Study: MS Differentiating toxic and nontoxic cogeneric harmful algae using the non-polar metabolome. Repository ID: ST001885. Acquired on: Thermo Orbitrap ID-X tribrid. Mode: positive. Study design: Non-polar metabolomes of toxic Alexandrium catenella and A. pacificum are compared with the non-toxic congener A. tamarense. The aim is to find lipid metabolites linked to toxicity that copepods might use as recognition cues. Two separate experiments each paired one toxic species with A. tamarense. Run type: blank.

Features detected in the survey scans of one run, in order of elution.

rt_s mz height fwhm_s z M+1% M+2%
165 167.034 2.7e5 4 - - -
165 1028.613 2.6e5 3 1 45 -
165 420.349 2.2e5 4 - - -
165 427.290 2.1e5 4 - - -
165 736.447 1.8e5 3 - - -
165 1493.179 1.8e5 3 - - -
165 785.547 1.7e5 4 1 41 -
165 707.599 1.5e5 3 - - -
165 261.149 1.4e5 7 - - -
165 407.294 1.4e5 5 - - -
165 415.212 1.4e5 7 - - -
165 680.480 1.3e5 3 - - -
165 729.512 1.3e5 2 - - -
165 642.436 1.2e5 3 - - -
165 1367.895 1.1e5 3 - - -
165 434.384 9.5e4 7 - - -
165 762.570 9.4e4 5 - - -
165 665.348 9.2e4 4 - - -
165 922.786 9.2e4 6 - - -
165 787.658 7.6e4 4 - - -
165 358.308 7.5e4 3 - - -
165 495.441 6.5e4 4 - - -
165 241.173 6.1e4 6 - - -
165 608.525 6.0e4 4 - - -
165 428.337 5.5e4 8 - - -
165 894.755 5.3e4 4 - - -
165 485.383 5.1e4 6 - - -
165 1127.882 5.0e5 4 1 71 45
165 1472.195 4.0e5 3 1 76 41
165 445.382 3.7e5 3 1 31 -
165 443.268 3.6e5 5 1 18 -
165 615.444 3.2e5 3 1 43 -
165 1494.177 3.1e5 4 1 74 44
165 389.346 3.1e5 6 - - -
165 725.610 2.9e5 3 1 49 -
165 1113.886 2.8e5 8 1 51 -
165 785.599 1.8e5 3 1 72 -
165 1126.885 1.7e5 4 - - -
165 1105.900 1.6e5 3 1 76 -
165 1112.889 1.4e5 3 - - -
165 540.499 1.4e5 4 1 38 -
165 1217.399 1.3e5 4 - - -
165 441.338 1.2e5 3 - - -
165 336.326 1.1e5 9 - - -
165 848.770 9.7e4 6 - - -
165 1516.159 9.1e4 3 - - -
165 392.313 8.8e4 6 - - -
165 383.331 8.5e4 4 - - -
165 502.410 8.3e4 6 - - -
165 384.315 8.1e4 3 - - -
165 659.266 7.1e4 2 - - -
165 374.303 6.5e4 5 - - -
165 336.251 5.3e4 7 - - -
166 401.342 5.1e5 4 1 32 83
166 801.576 3.5e5 4 1 48 -
166 408.308 3.3e5 6 1 28 -
166 385.312 2.9e5 3 - - -
166 1008.645 2.8e5 4 1 47 -
166 436.400 2.3e5 3 - - -
166 1468.242 2.2e5 3 - - -
166 685.486 2.2e5 3 1 39 -
166 1036.771 2.1e5 4 1 63 -
166 1471.198 1.9e5 4 - - -
166 437.193 1.7e5 6 - - -
166 781.576 1.7e5 4 1 66 -
166 444.385 1.7e5 4 - - -
166 241.180 1.6e5 6 - - -
166 441.355 1.5e5 3 - - -
166 361.222 1.5e5 7 - - -
166 1467.240 1.5e5 4 - - -
166 801.607 1.5e5 4 - - -
166 476.394 1.4e5 3 - - -
166 1131.896 1.3e5 3 - - -
166 972.719 1.3e5 4 1 76 -
166 449.285 1.2e5 4 - - -
166 425.410 1.1e5 4 - - -
166 439.339 1.0e5 5 - - -
166 706.600 1.0e5 3 - - -
166 811.718 9.4e4 4 - - -
166 548.202 9.0e4 4 - - -
166 876.801 8.9e4 7 - - -
166 318.240 8.8e4 9 - - -
166 419.373 5.8e4 4 - - -
166 502.316 5.6e4 9 - - -
166 783.612 5.4e4 3 - - -
166 430.370 4.2e5 5 1 27 -
166 497.486 2.8e5 3 1 45 -
166 571.418 2.4e5 3 - - -
166 694.400 2.1e5 5 1 45 -
166 817.611 1.6e5 3 - - -
166 784.499 1.5e5 3 1 71 -
166 429.373 1.2e5 4 - - -
166 786.630 1.1e5 3 - - -
166 511.360 9.1e4 5 - - -
166 290.269 8.9e4 12 - - -
166 523.472 7.3e4 5 - - -
166 837.561 6.9e4 3 - - -
166 429.276 6.9e4 6 - - -
166 829.728 5.7e4 5 - - -
166 434.360 5.6e4 6 - - -
